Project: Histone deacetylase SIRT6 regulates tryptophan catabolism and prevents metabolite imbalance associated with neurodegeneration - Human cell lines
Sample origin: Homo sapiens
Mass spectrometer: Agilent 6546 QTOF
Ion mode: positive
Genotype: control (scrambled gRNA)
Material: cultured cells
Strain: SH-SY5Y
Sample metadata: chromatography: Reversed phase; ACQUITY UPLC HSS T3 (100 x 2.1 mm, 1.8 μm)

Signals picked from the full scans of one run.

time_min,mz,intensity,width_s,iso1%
3.79,493.147,9.6e4,5,20
3.79,780.023,9.4e4,9,27
3.79,499.164,9.0e4,8,22
3.79,746.265,8.6e4,5,33
3.79,202.107,8.1e4,8,10
3.79,158.035,7.7e4,9,16
3.79,239.091,7.3e4,8,22
3.79,696.284,6.8e4,5,30
3.79,142.060,6.0e4,9,-
3.79,749.094,5.2e4,8,26
3.79,463.186,5.1e4,5,20
3.79,220.326,4.2e4,6,-
3.79,247.077,3.7e4,6,25
3.79,231.102,3.7e4,5,28
3.79,999.133,3.2e4,5,-
3.79,521.147,2.9e4,8,22
3.79,315.063,2.9e4,8,-
3.79,461.511,2.6e4,6,-
3.79,90.055,2.5e4,9,-
3.79,987.357,2.5e4,5,-
3.79,220.341,2.4e4,5,-
3.79,680.307,2.2e4,6,48
3.79,727.112,2.1e4,6,-
3.79,990.185,2.1e4,5,-
3.79,290.081,2.0e4,9,-
3.79,804.224,2.0e4,6,38
3.79,408.233,2.0e4,6,-
3.79,718.266,1.9e4,5,-
3.79,220.361,1.9e4,5,-
3.79,515.129,1.8e4,6,-
3.79,335.180,1.7e4,10,-
3.79,740.253,1.7e4,5,-
3.79,156.042,1.5e4,20,-
3.79,844.114,1.5e4,8,-
3.79,461.533,1.3e4,5,-
3.79,366.186,1.3e4,8,-
3.81,189.123,8.3e4,10,10
3.81,390.515,3.3e4,9,26
3.81,802.005,3.2e4,9,36
3.81,280.055,3.1e4,10,-
3.81,129.536,2.2e4,9,-
3.81,425.165,2.1e4,11,24
3.81,299.091,1.9e4,10,-
3.81,388.168,1.4e4,9,-
3.81,288.155,1.3e4,9,-
3.81,283.113,1.3e4,9,-
3.84,300.058,7.8e4,11,10
3.84,563.132,2.2e4,9,-
3.84,310.013,1.4e4,10,-
3.86,322.040,4.4e4,13,-
3.86,439.217,1.9e4,14,-
3.86,209.128,1.3e4,6,-
3.88,219.133,1.0e5,9,-
3.88,184.169,5.9e4,6,-
3.88,174.148,5.3e4,6,12
3.88,384.114,3.7e4,8,20
3.88,184.096,2.8e4,13,-
3.90,223.073,5.1e4,8,20
3.90,445.139,3.7e4,9,18
3.92,132.076,4.7e4,63,-
3.92,220.107,2.9e4,8,-
3.92,106.026,1.6e4,168,-
3.92,245.063,1.3e4,5,-
3.94,551.965,4.5e4,130,-
3.94,140.903,1.5e4,80,-
3.96,80.948,9.5e4,115,-
3.96,146.117,5.4e4,8,-
3.96,505.102,2.8e4,9,23
3.96,113.021,1.4e4,129,-
4.00,90.976,8.5e4,157,-
4.00,243.133,5.1e4,8,14
4.00,246.144,4.3e4,8,-
4.00,82.945,3.4e4,100,-
4.00,283.126,2.8e4,8,-
4.00,101.060,1.9e4,9,-
4.00,235.124,1.5e4,8,-
4.02,138.906,2.1e4,74,-
4.02,291.141,2.0e4,13,-
4.02,98.984,1.8e4,24,-
4.02,405.008,1.8e4,157,-
4.04,449.223,6.7e4,9,20
4.04,269.110,1.8e4,9,-
4.06,171.062,6.6e4,6,7
4.06,282.142,1.8e4,10,-
4.06,96.921,1.6e4,76,-
4.09,269.087,2.4e4,6,-
4.09,291.069,2.3e4,8,-
4.09,407.158,2.1e4,8,-
4.11,237.123,4.2e4,8,15
4.11,281.149,3.0e4,11,22
4.13,244.097,1.7e4,9,26
4.15,628.900,2.2e4,154,-
4.15,573.947,2.0e4,130,19
4.17,117.091,6.9e4,6,-
4.17,488.684,3.0e4,9,52
4.17,132.110,3.0e4,149,-
4.17,268.152,3.0e4,8,29
4.17,440.165,1.9e4,8,-
4.19,249.126,1.4e4,10,-
4.19,345.674,1.3e4,9,37
